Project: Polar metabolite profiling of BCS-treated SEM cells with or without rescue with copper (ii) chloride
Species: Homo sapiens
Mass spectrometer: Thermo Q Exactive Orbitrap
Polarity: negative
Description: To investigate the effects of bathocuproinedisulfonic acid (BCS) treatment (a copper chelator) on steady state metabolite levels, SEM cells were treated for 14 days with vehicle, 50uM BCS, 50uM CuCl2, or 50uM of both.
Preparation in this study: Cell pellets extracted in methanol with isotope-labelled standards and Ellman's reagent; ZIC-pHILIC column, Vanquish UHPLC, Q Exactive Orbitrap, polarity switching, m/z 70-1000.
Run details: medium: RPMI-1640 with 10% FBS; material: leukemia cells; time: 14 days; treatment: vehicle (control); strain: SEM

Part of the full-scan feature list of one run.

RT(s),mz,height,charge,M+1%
433,185.082,2.4e5,-,-
433,343.067,2.4e5,-,-
433,343.012,2.2e5,-,-
433,309.083,2.1e5,-,-
433,294.055,2.1e5,-,-
433,341.052,2.0e5,-,-
433,333.046,2.0e5,-,-
433,375.057,2.0e5,-,-
433,401.073,1.8e5,-,-
433,349.078,1.7e5,-,-
433,419.084,1.6e5,-,-
433,159.030,1.6e5,-,-
433,363.057,1.5e5,-,-
433,155.046,1.5e5,-,-
433,327.037,1.5e5,-,-
433,548.967,1.5e5,-,-
433,379.052,1.4e5,-,-
433,576.080,1.4e5,-,-
433,243.062,1.2e5,-,-
433,393.011,1.1e5,-,-
433,489.089,1.1e5,-,-
433,277.944,1.1e5,-,-
433,257.066,1.1e5,-,-
433,387.976,1.0e5,-,-
433,453.008,1.0e5,-,-
434,263.997,4.1e5,-,-
434,629.019,4.0e5,-,-
434,273.025,2.2e5,-,-
434,331.012,1.7e5,-,-
434,187.025,5.5e5,-,-
434,257.030,5.0e5,-,-
434,125.024,4.0e5,-,-
434,129.056,4.0e5,-,-
434,338.016,4.0e5,-,-
434,505.060,3.5e5,-,-
434,394.992,3.4e5,-,-
434,315.072,3.2e5,-,-
434,437.034,3.1e5,-,-
434,433.062,2.5e5,-,-
434,263.018,2.4e5,-,-
434,141.019,2.4e5,-,-
434,239.020,2.2e5,-,-
434,353.052,2.2e5,-,-
434,347.062,2.1e5,-,-
434,237.062,2.1e5,-,-
434,369.046,2.1e5,-,-
434,98.025,2.0e5,-,-
434,556.982,2.0e5,-,-
434,472.019,1.8e5,-,-
434,109.029,1.7e5,-,-
434,321.018,1.7e5,-,-
434,458.979,1.6e5,-,-
434,343.029,1.6e5,-,-
434,182.995,1.6e5,-,-
434,361.022,1.3e5,-,-
434,377.053,1.3e5,-,-
434,237.004,1.2e5,-,-
434,593.054,1.1e5,-,-
435,327.960,5.1e5,1,10
435,637.008,1.6e5,-,-
435,318.738,1.2e5,-,-
436,120.070,1.8e6,-,-
436,126.905,1.8e6,-,-
436,169.992,1.4e6,-,-
436,296.476,9.5e5,2,33
436,274.481,6.4e5,2,25
436,87.045,5.4e5,-,-
436,215.020,5.1e5,-,-
436,391.089,4.0e5,-,-
436,252.486,3.2e5,-,-
436,113.024,2.5e5,-,-
436,237.487,2.2e5,-,-
436,371.063,2.1e5,-,-
436,275.980,1.8e5,-,-
436,281.248,1.7e5,-,-
436,586.993,1.6e5,-,-
436,357.046,1.5e5,-,-
436,275.479,1.5e5,-,-
436,658.992,1.4e5,-,-
436,507.035,1.4e5,-,-
436,361.042,1.3e5,-,-
436,260.981,1.3e5,-,-
436,393.068,1.3e5,-,-
436,429.068,1.2e5,-,-
437,298.003,6.4e5,1,19
437,316.740,2.4e5,-,-
437,428.934,1.0e5,-,-
437,219.051,6.6e5,-,-
437,143.035,2.7e5,-,-
437,577.060,2.5e5,1,27
437,253.035,2.3e5,-,-
437,265.057,2.3e5,-,-
437,157.051,2.1e5,-,-
437,389.819,2.0e5,-,-
437,297.474,1.6e5,-,-
437,275.021,1.6e5,-,-
437,351.980,1.5e5,-,-
437,225.040,1.4e5,-,-
437,575.063,1.4e5,-,-
437,250.145,1.2e5,-,-
437,502.021,1.1e5,-,-
437,294.994,1.0e5,-,-
437,451.072,9.4e4,-,-
438,285.025,2.0e5,-,-
439,245.039,8.7e5,1,17
439,124.023,5.4e5,-,-
439,139.999,4.3e5,-,-
439,394.938,3.4e5,-,-
439,791.945,3.3e5,-,-
439,171.066,2.2e5,-,-
439,171.041,1.4e5,-,-
439,427.940,1.3e5,-,-
439,173.045,1.1e5,-,-
439,240.052,1.0e5,-,-
440,303.036,1.0e6,-,-
440,295.046,2.4e5,-,-
440,260.049,1.7e5,-,-
440,183.000,4.5e5,-,-
440,419.064,3.6e5,1,19
440,195.030,2.9e5,-,-
440,458.903,2.8e5,-,-
440,261.042,2.4e5,-,-
440,189.021,2.1e5,-,-
440,163.061,1.6e5,-,-
440,287.022,1.3e5,-,-
440,199.098,1.3e5,-,-
440,221.030,1.3e5,-,-
440,418.068,1.1e5,-,-
440,420.003,1.1e5,-,-
440,353.017,1.1e5,-,-
440,408.981,1.0e5,-,-
441,625.952,4.8e5,-,-
441,394.924,1.8e5,-,-
441,355.001,1.5e5,-,-
441,334.975,1.0e5,-,-
441,277.037,4.8e5,-,-
441,164.989,3.9e5,-,-
441,792.940,2.3e5,-,-
441,169.087,2.0e5,-,-
441,305.033,1.9e5,-,-
441,291.053,1.7e5,-,-
441,303.053,1.3e5,-,-
441,199.134,1.3e5,-,-
441,321.064,1.2e5,-,-
443,264.077,9.5e4,-,-
443,151.061,5.0e5,-,-
443,265.074,3.5e5,-,-
443,105.023,2.6e5,-,-
443,330.980,2.6e5,-,-
443,205.160,2.1e5,-,-
443,105.015,2.0e5,-,-
443,375.075,1.6e5,-,-
443,182.989,1.2e5,-,-
443,74.991,1.2e5,-,-
443,155.071,1.1e5,-,-
443,172.143,1.1e5,-,-
444,253.002,1.1e6,1,4
444,157.087,3.9e5,-,-
444,394.944,2.2e5,-,-
444,304.039,1.8e5,-,-
444,136.040,1.6e5,-,-
444,276.041,1.5e5,-,-
444,279.053,1.3e5,-,-
444,193.008,1.2e5,-,-
444,753.979,1.1e5,-,-
446,208.993,8.1e5,-,-
446,187.098,5.6e5,-,-
446,142.999,4.6e5,-,-
446,812.924,2.5e5,-,-
446,204.051,2.3e5,-,-
446,207.997,2.2e5,-,-
446,131.016,1.9e5,-,-
446,115.004,1.8e5,-,-
446,72.993,1.5e5,-,-
446,130.087,1.4e5,-,-
446,626.954,1.4e5,-,-
446,127.076,1.4e5,-,-
446,286.920,1.4e5,-,-
446,363.074,1.2e5,-,-
446,96.009,1.1e5,-,-
446,173.082,1.1e5,-,-
446,449.030,1.0e5,-,-
446,225.150,9.6e4,-,-
447,232.051,1.5e6,-,-
447,169.000,3.2e5,-,-
447,185.112,3.2e5,-,-
447,169.016,2.9e5,-,-
447,214.036,2.5e5,-,-
447,230.986,1.9e5,-,-
447,124.018,1.7e5,-,-
447,112.986,1.6e5,-,-
447,125.991,1.6e5,-,-
447,263.058,1.6e5,-,-
447,297.009,1.6e5,-,-
447,352.971,1.5e5,-,-
447,221.155,1.4e5,-,-
447,125.011,1.3e5,-,-
447,106.996,1.3e5,-,-
447,152.035,1.1e5,-,-
449,166.054,1.4e6,-,-
449,168.008,5.3e5,-,-
449,164.989,4.1e5,-,-
449,96.977,2.9e5,-,-
449,163.113,2.3e5,-,-
449,249.150,1.4e5,-,-
450,304.981,3.3e5,-,-
450,227.020,4.6e5,1,11
450,248.973,2.7e5,-,-
450,566.967,2.6e5,-,-
450,122.025,2.2e5,-,-
450,146.025,1.7e5,-,-
450,223.009,1.6e5,-,-
450,227.056,1.1e5,-,-
452,286.970,4.4e5,-,-
452,235.170,2.3e5,-,-
452,100.986,1.7e5,-,-
452,285.974,1.5e5,-,-
452,278.069,9.8e4,-,-
452,460.961,9.5e4,-,-
453,149.046,3.5e5,-,-
453,272.041,3.1e5,-,-
453,81.046,2.8e5,-,-
453,137.036,1.8e5,-,-
453,169.098,1.3e5,-,-
453,186.041,1.2e5,-,-
453,193.035,1.2e5,-,-
454,345.083,3.4e5,1,12
455,235.046,6.9e5,1,12
455,189.091,3.5e5,-,-
455,212.076,3.4e5,-,-
455,199.098,1.6e5,-,-
455,187.073,1.4e5,-,-
455,133.087,1.2e5,-,-
455,304.048,1.1e5,-,-
455,366.970,9.8e4,-,-
456,80.965,9.5e5,-,-
456,356.999,5.2e5,1,20
456,202.049,2.2e5,-,-
456,145.051,2.2e5,-,-
456,142.015,2.1e5,-,-
456,157.014,1.1e5,-,-
456,693.028,1.0e5,-,-
458,416.947,4.9e5,-,-
458,258.921,2.5e5,-,-
458,355.068,2.0e5,-,-
458,460.901,1.6e5,-,-
458,343.967,1.2e5,-,-
458,99.045,1.1e5,-,-
458,395.175,1.1e5,-,-
458,170.028,9.9e4,-,-
458,139.051,9.5e4,-,-
459,151.981,1.0e5,-,-
461,162.041,5.5e5,-,-
461,313.021,1.6e5,-,-
461,334.996,1.5e5,-,-
461,193.072,1.4e5,-,-
461,160.025,1.1e5,-,-
461,97.029,1.1e5,-,-
461,204.088,1.1e5,-,-
461,141.056,1.1e5,-,-
462,323.062,1.0e6,1,12
462,215.020,7.9e5,1,9
462,313.057,6.1e5,1,14
462,172.958,4.0e5,-,-
462,387.058,2.9e5,-,-
462,784.156,2.4e5,-,-
462,198.954,1.7e5,-,-
462,154.947,1.6e5,-,-
462,143.035,1.4e5,-,-
462,154.015,1.3e5,-,-
462,185.987,1.3e5,-,-
462,276.932,1.2e5,-,-
462,241.145,1.0e5,-,-
462,251.041,1.0e5,-,-
462,155.035,1.0e5,-,-
462,301.998,1.0e5,-,-
462,185.009,9.9e4,-,-
462,417.950,9.4e4,-,-
464,144.030,1.9e5,-,-
464,411.955,1.8e5,-,-
464,135.971,1.7e5,-,-
464,372.972,1.7e5,-,-
464,249.042,1.6e5,-,-
464,236.105,1.6e5,-,-
464,249.171,1.4e5,-,-
464,339.835,1.4e5,-,-
464,102.020,1.3e5,-,-
464,159.103,1.0e5,-,-
465,185.057,2.6e5,-,-
465,76.012,2.3e5,-,-
465,341.833,2.1e5,-,-
465,110.025,1.2e5,-,-
467,316.981,1.7e5,-,-
467,183.012,1.7e5,-,-
467,205.035,1.5e5,-,-
468,323.079,1.4e5,-,-
468,78.919,1.4e5,-,-
468,357.083,1.1e5,-,-
468,155.108,1.0e5,-,-
470,165.019,5.5e5,-,-
470,295.886,2.2e5,-,-
470,319.067,2.2e5,-,-
470,151.997,1.9e5,-,-
470,220.147,1.5e5,-,-
470,80.917,1.4e5,-,-
470,297.883,1.4e5,-,-
470,180.989,1.3e5,-,-
470,192.052,1.2e5,-,-
470,130.087,1.1e5,-,-
471,343.068,4.2e5,1,20
471,531.968,3.1e5,1,27
471,239.060,1.9e5,-,-
471,159.066,1.6e5,-,-
471,183.103,1.4e5,-,-
471,210.041,1.0e5,-,-
471,350.078,1.0e5,-,-
472,421.079,1.1e5,-,-
473,93.034,3.5e5,-,-
473,351.074,3.5e5,1,19
473,253.093,1.5e5,-,-
473,243.486,1.5e5,-,-
473,179.056,1.4e5,-,-
473,334.058,1.2e5,-,-
473,122.033,1.0e5,-,-
474,190.036,1.7e6,-,-
474,91.022,1.5e6,-,-
474,130.015,1.4e6,1,6
474,76.970,5.0e5,-,-
474,131.035,3.6e5,-,-
474,321.083,2.3e5,-,-
474,336.075,2.1e5,-,-
474,177.092,1.1e5,-,-
474,507.035,1.0e5,1,25
474,422.953,9.4e4,-,-
475,363.074,1.6e5,-,-
475,440.964,1.2e5,-,-
476,389.073,8.2e5,1,18
476,344.976,4.7e5,1,19
476,407.084,4.4e5,-,-
476,95.980,3.9e5,-,-
476,362.054,2.1e5,-,-
476,223.029,2.0e5,-,-
476,163.017,1.8e5,-,-
476,212.002,1.7e5,-,-
476,343.980,1.6e5,-,-
476,521.030,1.5e5,-,-
476,261.149,1.4e5,-,-
476,379.069,1.2e5,-,-
476,314.965,1.1e5,-,-
477,270.008,7.4e5,1,15
477,434.040,1.0e5,-,-
477,376.050,2.7e5,1,40
477,362.986,2.0e5,-,-
477,247.994,1.6e5,-,-
477,135.035,1.4e5,-,-
477,387.037,1.2e5,-,-
477,395.064,1.1e5,-,-
479,243.051,1.1e6,1,7
479,239.004,3.0e5,-,-
479,222.981,1.9e5,-,-
479,222.062,1.7e5,-,-
479,135.024,1.6e5,-,-
479,307.067,1.5e5,-,-
479,330.920,1.5e5,1,15
479,238.007,9.8e4,-,-
479,361.991,9.7e4,-,-
479,92.022,9.6e4,-,-
480,266.998,6.8e5,1,7
480,272.054,1.9e5,-,-
480,201.041,1.5e6,1,6
480,220.984,5.4e5,-,-
480,437.094,5.0e5,-,-
480,88.004,3.1e5,-,-
480,163.081,2.6e5,-,-
480,283.046,1.6e5,-,-
480,141.092,1.3e5,-,-
480,269.249,1.1e5,-,-
481,277.037,8.3e5,-,-
481,287.052,7.6e5,1,19
481,276.041,2.1e5,-,-
481,409.100,1.2e5,-,-
482,305.033,1.5e6,1,8
482,291.053,1.5e6,1,12
482,363.038,3.9e5,-,-
482,304.036,3.9e5,-,-
482,290.057,3.8e5,-,-
482,578.931,3.3e5,1,28
482,309.052,3.1e5,-,-
482,323.043,3.0e5,-,-
482,249.062,2.8e5,-,-
482,353.053,2.5e5,-,-
482,134.865,2.5e5,-,-
482,266.002,2.4e5,-,-
482,247.063,2.3e5,-,-
482,111.020,2.3e5,-,-
482,92.928,2.2e5,-,-
482,189.021,2.1e5,-,-
482,319.029,2.0e5,-,-
482,162.839,2.0e5,-,-
482,134.895,1.9e5,-,-
